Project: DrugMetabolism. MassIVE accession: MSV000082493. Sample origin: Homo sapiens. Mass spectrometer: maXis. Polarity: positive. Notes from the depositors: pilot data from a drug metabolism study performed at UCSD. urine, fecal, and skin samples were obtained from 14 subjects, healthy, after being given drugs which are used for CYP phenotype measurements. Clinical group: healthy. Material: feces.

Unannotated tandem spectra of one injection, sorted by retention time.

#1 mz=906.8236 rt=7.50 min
[901.611, 9]; [838.907, 5]; [771.843, 7]; [770.845, 5]; [703.883, 5]; [702.865, 12]; [635.883, 6]; [634.875, 13]; [498.899, 14]; [430.916, 20]; [362.930, 24]; [298.858, 7]; [226.951, 100]; [158.957, 10]

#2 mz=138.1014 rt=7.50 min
[138.100, 100]; [126.962, 4]; [123.076, 5]; [119.954, 5]

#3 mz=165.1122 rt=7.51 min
[165.115, 100]; [150.957, 6]; [149.064, 6]; [148.091, 22]; [148.066, 5]; [143.998, 7]; [125.082, 11]; [124.078, 4]; [119.970, 4]; [119.084, 3]; [111.091, 6]; [83.057, 5]

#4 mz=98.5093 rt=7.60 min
[96.007, 47]; [90.984, 11]; [90.942, 9]; [88.001, 12]; [87.001, 100]; [86.003, 7]; [77.995, 7]

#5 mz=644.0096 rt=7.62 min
[644.009, 100]; [622.529, 8]; [602.005, 8]; [596.134, 15]; [576.586, 6]; [575.624, 6]; [569.360, 7]; [565.382, 7]; [554.259, 6]; [552.660, 7]; [544.197, 6]; [519.689, 8]; [476.733, 6]; [337.104, 8]
